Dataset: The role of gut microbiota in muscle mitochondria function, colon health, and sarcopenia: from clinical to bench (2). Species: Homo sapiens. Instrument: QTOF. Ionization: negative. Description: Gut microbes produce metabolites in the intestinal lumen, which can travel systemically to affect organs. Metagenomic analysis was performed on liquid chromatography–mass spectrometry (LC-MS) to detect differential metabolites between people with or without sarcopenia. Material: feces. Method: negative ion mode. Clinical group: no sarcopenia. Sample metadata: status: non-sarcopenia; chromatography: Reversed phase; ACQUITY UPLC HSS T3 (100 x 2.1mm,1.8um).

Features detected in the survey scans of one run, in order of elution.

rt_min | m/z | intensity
0.71 | 227.101 | 7.1e2
0.71 | 329.020 | 7.0e2
0.71 | 383.027 | 6.5e2
0.71 | 336.999 | 5.4e2
0.71 | 443.988 | 3.3e2
0.72 | 134.961 | 8.9e2
0.72 | 358.933 | 5.6e2
0.72 | 187.010 | 4.7e2
0.72 | 162.940 | 3.4e2
0.72 | 233.114 | 2.9e2
0.72 | 402.965 | 2.7e2
0.72 | 61.989 | 1.5e3
0.72 | 98.957 | 1.0e3
0.72 | 335.157 | 4.7e2
0.72 | 307.151 | 3.8e2
0.73 | 240.018 | 8.9e2
0.73 | 186.024 | 6.9e2
0.73 | 259.021 | 6.3e2
0.73 | 289.141 | 5.0e2
0.73 | 278.099 | 4.7e2
0.73 | 219.971 | 3.2e2
0.74 | 276.936 | 1.5e3
0.74 | 260.034 | 1.2e3
0.74 | 238.981 | 1.1e3
0.74 | 385.090 | 9.7e2
0.74 | 104.036 | 6.3e2
0.74 | 239.034 | 5.7e2
0.74 | 214.021 | 5.7e2
0.74 | 180.956 | 5.3e2
0.74 | 286.060 | 4.2e2
0.74 | 119.947 | 3.9e2
0.74 | 233.079 | 3.6e2
0.74 | 278.932 | 3.2e2
0.75 | 213.007 | 1.6e3
0.75 | 377.085 | 1.4e3
0.75 | 311.054 | 1.1e3
0.75 | 182.997 | 1.1e3
0.75 | 124.007 | 1.0e3
0.75 | 185.022 | 7.9e2
0.75 | 209.023 | 7.1e2
0.75 | 110.985 | 5.2e2
0.75 | 404.104 | 5.1e2
0.75 | 462.091 | 5.0e2
0.75 | 308.098 | 4.5e2
0.75 | 300.040 | 3.9e2
0.76 | 196.029 | 1.6e3
0.76 | 197.013 | 1.1e3
0.76 | 207.008 | 7.0e2
0.76 | 116.972 | 6.2e2
0.76 | 295.060 | 5.6e2
0.76 | 94.981 | 5.2e2
0.76 | 370.047 | 4.7e2
0.76 | 464.106 | 3.4e2
0.76 | 359.015 | 1.4e3
0.76 | 262.075 | 9.4e2
0.76 | 341.108 | 6.6e2
0.76 | 300.126 | 5.0e2
0.76 | 303.025 | 4.9e2
0.76 | 326.013 | 4.1e2
0.76 | 202.120 | 2.7e2
0.77 | 230.051 | 1.9e3
0.77 | 381.005 | 1.5e3
0.77 | 396.979 | 1.5e3
0.77 | 113.025 | 1.4e3
0.77 | 145.062 | 1.3e3
0.77 | 181.072 | 1.2e3
0.77 | 168.029 | 8.1e2
0.77 | 184.002 | 8.0e2
0.77 | 365.030 | 8.0e2
0.77 | 170.044 | 7.2e2
0.77 | 236.991 | 7.2e2
0.77 | 175.072 | 6.0e2
0.77 | 523.016 | 5.3e2
0.77 | 312.055 | 4.9e2
0.77 | 232.048 | 4.2e2
0.78 | 235.039 | 1.9e3
0.78 | 157.062 | 1.9e3
0.78 | 174.088 | 1.5e3
0.78 | 274.103 | 1.2e3
0.78 | 327.096 | 1.2e3
0.78 | 219.098 | 5.7e2
0.78 | 154.062 | 5.0e2
0.78 | 216.097 | 4.8e2
0.78 | 216.135 | 3.5e2
0.79 | 101.025 | 1.6e3
0.79 | 303.119 | 1.3e3
0.79 | 249.099 | 1.2e3
0.79 | 223.138 | 1.1e3
0.79 | 123.056 | 1.0e3
0.79 | 71.014 | 9.1e2
0.79 | 81.046 | 8.9e2
0.79 | 167.082 | 8.7e2
0.79 | 173.013 | 4.9e2
0.79 | 271.140 | 4.8e2
0.79 | 346.134 | 4.5e2
0.80 | 119.035 | 2.0e3
0.80 | 100.041 | 1.9e3
0.80 | 146.083 | 1.8e3
0.80 | 284.070 | 1.5e3
0.80 | 132.067 | 1.5e3
0.80 | 185.046 | 1.5e3
0.80 | 188.104 | 1.3e3
0.80 | 241.130 | 9.5e2
0.80 | 189.088 | 9.5e2
0.80 | 257.125 | 9.3e2
0.80 | 244.166 | 8.6e2
0.80 | 300.048 | 8.4e2
0.80 | 149.101 | 5.9e2
0.80 | 981.016 | 5.8e2
0.80 | 280.103 | 5.1e2
0.80 | 258.182 | 4.8e2
0.80 | 213.088 | 4.3e2
0.80 | 178.072 | 4.0e2
0.80 | 149.072 | 3.1e2
0.81 | 152.083 | 1.8e3
0.81 | 243.098 | 1.8e3
0.81 | 341.152 | 1.1e3
0.81 | 220.082 | 9.5e2
0.81 | 434.178 | 9.5e2
0.81 | 334.075 | 8.8e2
0.81 | 144.067 | 7.8e2
0.81 | 473.187 | 6.2e2
0.81 | 335.145 | 4.8e2
0.81 | 533.206 | 4.5e2
0.81 | 119.057 | 2.8e2
0.81 | 360.141 | 1.8e3
0.81 | 80.039 | 1.8e3
0.81 | 158.082 | 1.7e3
0.81 | 203.103 | 1.5e3
0.81 | 233.114 | 1.2e3
0.81 | 319.113 | 7.1e2
0.81 | 110.073 | 6.3e2
0.81 | 222.097 | 6.2e2
0.81 | 149.046 | 6.1e2
0.81 | 382.135 | 6.0e2
0.81 | 274.141 | 4.9e2
0.81 | 151.052 | 4.7e2
0.81 | 257.150 | 4.0e2
0.81 | 230.113 | 3.3e2
0.82 | 179.056 | 2.0e3
0.82 | 173.094 | 1.8e3
0.82 | 189.034 | 1.7e3
0.82 | 287.125 | 1.5e3
0.82 | 144.103 | 1.5e3
0.82 | 168.034 | 1.4e3
0.82 | 239.114 | 1.3e3
0.82 | 318.129 | 1.1e3
0.82 | 255.135 | 1.0e3
0.82 | 112.052 | 9.3e2
0.82 | 406.149 | 8.8e2
0.82 | 447.171 | 8.0e2
0.82 | 251.076 | 7.9e2
0.82 | 217.082 | 7.3e2
0.82 | 145.045 | 6.2e2
0.82 | 317.182 | 4.0e2
0.82 | 164.986 | 3.9e2
0.82 | 162.076 | 3.6e2
0.82 | 288.155 | 3.5e2
0.82 | 315.130 | 3.3e2
0.82 | 218.103 | 3.3e2
0.82 | 385.096 | 2.8e2
0.83 | 215.104 | 1.6e3
0.83 | 367.081 | 1.3e3
0.83 | 329.145 | 9.6e2
0.83 | 174.077 | 9.1e2
0.83 | 268.050 | 9.1e2
0.83 | 261.109 | 7.9e2
0.83 | 389.166 | 7.8e2
0.83 | 288.120 | 7.5e2
0.83 | 126.057 | 6.1e2
0.83 | 463.163 | 5.9e2
0.83 | 276.118 | 5.6e2
0.83 | 526.176 | 5.5e2
0.83 | 285.119 | 5.4e2
0.83 | 323.098 | 5.3e2
0.83 | 93.046 | 5.0e2
0.83 | 183.078 | 5.0e2
0.83 | 313.149 | 4.9e2
0.83 | 385.135 | 4.1e2
0.83 | 155.082 | 3.7e2
0.83 | 343.161 | 3.1e2
0.83 | 98.061 | 3.0e2
0.84 | 190.072 | 1.7e3
0.84 | 163.061 | 1.6e3
0.84 | 256.093 | 1.4e3
0.84 | 115.004 | 1.2e3
0.84 | 305.135 | 1.2e3
0.84 | 275.124 | 1.1e3
0.84 | 317.145 | 1.0e3
0.84 | 262.092 | 1.0e3
0.84 | 94.030 | 8.9e2
0.84 | 170.093 | 8.9e2
0.84 | 173.061 | 8.6e2
0.84 | 339.092 | 7.4e2
0.84 | 197.093 | 7.3e2
0.84 | 185.093 | 7.0e2
0.84 | 242.114 | 6.9e2
0.84 | 334.123 | 6.8e2
0.84 | 393.150 | 6.6e2
0.84 | 208.072 | 6.1e2
0.84 | 178.018 | 6.1e2
0.84 | 286.103 | 5.8e2
0.84 | 205.035 | 5.8e2
0.84 | 267.071 | 5.0e2
0.84 | 375.144 | 4.7e2
0.84 | 115.041 | 4.7e2
0.84 | 383.119 | 4.3e2
0.84 | 297.119 | 4.1e2
0.84 | 99.009 | 3.7e2
0.84 | 311.055 | 3.5e2
0.84 | 201.124 | 3.5e2
0.84 | 329.101 | 3.2e2
0.84 | 396.151 | 3.0e2
0.85 | 133.015 | 1.8e3
0.85 | 161.046 | 1.7e3
0.85 | 221.066 | 1.7e3
0.85 | 201.051 | 1.4e3
0.85 | 230.066 | 1.4e3
0.85 | 303.119 | 1.4e3
0.85 | 125.060 | 1.4e3
0.85 | 191.055 | 1.3e3
0.85 | 226.082 | 1.3e3
0.85 | 187.072 | 1.3e3
0.85 | 110.036 | 1.3e3
0.85 | 217.073 | 1.3e3
0.85 | 147.030 | 1.2e3
0.85 | 215.063 | 1.2e3
0.85 | 292.103 | 1.1e3
0.85 | 300.120 | 1.1e3
0.85 | 316.114 | 1.1e3
0.85 | 258.109 | 1.1e3
0.85 | 111.020 | 1.0e3
0.85 | 233.067 | 9.8e2
0.85 | 199.072 | 9.5e2
0.85 | 216.052 | 9.3e2
0.85 | 419.130 | 8.8e2
0.85 | 234.061 | 8.2e2
0.85 | 85.030 | 8.2e2
0.85 | 209.012 | 8.0e2
0.85 | 357.144 | 7.8e2
0.85 | 204.050 | 7.7e2
0.85 | 304.151 | 7.7e2
0.85 | 193.072 | 7.6e2
0.85 | 211.028 | 7.3e2
0.85 | 144.031 | 7.3e2
0.85 | 229.082 | 7.3e2
0.85 | 369.145 | 7.3e2
0.85 | 377.154 | 7.2e2
0.85 | 390.149 | 7.0e2
0.85 | 302.136 | 7.0e2
0.85 | 112.041 | 6.9e2
0.85 | 117.020 | 6.8e2
0.85 | 254.077 | 6.7e2
0.85 | 175.025 | 6.6e2
0.85 | 246.062 | 6.6e2
0.85 | 298.104 | 6.3e2
0.85 | 232.083 | 6.3e2
0.85 | 185.023 | 6.1e2
0.85 | 232.045 | 6.1e2
0.85 | 250.093 | 6.1e2
0.85 | 209.066 | 5.6e2
0.85 | 417.158 | 5.5e2
0.85 | 407.164 | 5.4e2
0.85 | 108.046 | 5.3e2
0.85 | 212.013 | 5.2e2
0.85 | 207.049 | 5.2e2
0.85 | 246.107 | 5.0e2
0.85 | 422.138 | 4.8e2
0.85 | 97.030 | 4.8e2
0.85 | 332.146 | 4.8e2
0.85 | 235.079 | 4.8e2
0.85 | 259.131 | 4.8e2
0.85 | 194.050 | 4.7e2
0.85 | 223.082 | 4.6e2
0.85 | 312.121 | 4.6e2
0.85 | 270.109 | 4.2e2
0.85 | 278.087 | 4.0e2
0.85 | 342.131 | 4.0e2
0.85 | 236.024 | 4.0e2
0.85 | 240.096 | 3.9e2
0.85 | 253.092 | 3.9e2
0.85 | 109.041 | 3.8e2
0.85 | 206.067 | 3.7e2
0.85 | 110.958 | 3.6e2
0.85 | 306.088 | 3.4e2
0.85 | 206.013 | 3.4e2
0.85 | 196.067 | 3.2e2
0.85 | 302.091 | 3.2e2
0.85 | 392.119 | 2.9e2
0.86 | 218.067 | 1.3e3
0.86 | 238.039 | 1.3e3
0.86 | 87.009 | 1.1e3
0.86 | 159.031 | 1.1e3
0.86 | 182.997 | 1.1e3
0.86 | 256.003 | 9.4e2
0.86 | 243.062 | 9.3e2
0.86 | 389.119 | 8.9e2
0.86 | 227.067 | 8.9e2
0.86 | 293.044 | 8.9e2
0.86 | 245.076 | 8.7e2
0.86 | 284.044 | 8.6e2
0.86 | 186.041 | 8.0e2
0.86 | 351.085 | 7.9e2
0.86 | 219.051 | 7.8e2
0.86 | 233.023 | 7.6e2
0.86 | 291.091 | 7.6e2
0.86 | 216.089 | 7.6e2
0.86 | 220.040 | 7.3e2
0.86 | 301.104 | 7.2e2
0.86 | 241.082 | 6.2e2
0.86 | 234.098 | 6.2e2
0.86 | 197.012 | 5.8e2
0.86 | 247.092 | 5.4e2
0.86 | 153.023 | 5.4e2
0.86 | 111.010 | 5.3e2
0.86 | 446.140 | 5.2e2
0.86 | 318.078 | 5.1e2
0.86 | 98.025 | 5.0e2
0.86 | 195.035 | 5.0e2
0.86 | 495.180 | 4.8e2
0.86 | 138.057 | 4.7e2
0.86 | 182.013 | 4.6e2
0.86 | 307.061 | 4.5e2
0.86 | 129.020 | 4.2e2
0.86 | 181.017 | 4.2e2
0.86 | 153.066 | 3.9e2
0.86 | 419.173 | 3.2e2
0.86 | 171.043 | 3.1e2
0.86 | 265.051 | 2.6e2
0.86 | 210.088 | 1.1e3
0.86 | 213.051 | 9.5e2
0.86 | 416.132 | 8.3e2
0.86 | 190.018 | 7.5e2
0.86 | 321.049 | 6.3e2
0.86 | 263.034 | 6.2e2
0.86 | 271.057 | 5.6e2
0.86 | 256.059 | 5.0e2
0.86 | 110.984 | 4.7e2
0.86 | 275.087 | 4.1e2
0.87 | 443.151 | 1.7e3
0.87 | 386.093 | 5.3e2
0.87 | 222.009 | 3.6e2
0.87 | 359.074 | 3.6e2
0.88 | 191.002 | 1.4e3
0.88 | 221.023 | 9.6e2
0.88 | 135.031 | 5.3e2
0.89 | 203.999 | 1.5e3
0.89 | 178.959 | 1.0e3
0.89 | 206.974 | 9.3e2
0.89 | 359.015 | 8.0e2
0.89 | 176.981 | 7.8e2
0.89 | 348.987 | 6.7e2
0.89 | 284.065 | 6.2e2
0.89 | 157.035 | 6.1e2
0.89 | 173.013 | 5.9e2
0.89 | 250.039 | 5.3e2
0.90 | 151.026 | 1.7e3
0.90 | 225.932 | 4.3e2
0.90 | 192.958 | 4.2e2
0.91 | 219.978 | 8.6e2
0.91 | 267.073 | 6.1e2
0.91 | 180.067 | 5.7e2
0.91 | 146.966 | 1.3e3
0.91 | 287.048 | 5.6e2
0.91 | 282.029 | 4.9e2
0.92 | 982.988 | 1.0e3
0.92 | 245.013 | 5.6e2
0.92 | 240.019 | 2.9e2
0.94 | 227.114 | 6.9e2
0.94 | 113.036 | 6.8e2
0.94 | 177.040 | 3.7e2
0.94 | 78.035 | 2.9e2
0.95 | 209.949 | 5.3e2
0.95 | 127.871 | 4.4e2
0.95 | 116.929 | 4.0e2
0.96 | 143.046 | 1.2e3
0.96 | 141.868 | 1.0e3
0.96 | 162.840 | 8.9e2
0.96 | 160.842 | 7.2e2
0.96 | 125.874 | 5.8e2
0.96 | 194.930 | 4.8e2
0.96 | 290.960 | 3.9e2
0.96 | 122.894 | 3.5e2
0.96 | 378.917 | 3.3e2
0.96 | 85.030 | 3.3e2
0.96 | 129.056 | 2.8e2
0.96 | 217.031 | 2.4e2
0.96 | 219.846 | 8.6e2
0.96 | 143.865 | 7.7e2
0.96 | 197.808 | 5.4e2
0.96 | 115.004 | 3.7e2
0.96 | 82.955 | 3.0e2
0.96 | 303.116 | 2.9e2
0.97 | 165.913 | 5.4e2
0.97 | 203.015 | 5.3e2
0.97 | 122.025 | 4.5e2
0.98 | 271.141 | 2.8e2
0.99 | 130.088 | 1.5e3
0.99 | 147.946 | 3.8e2
1.00 | 121.041 | 1.6e3
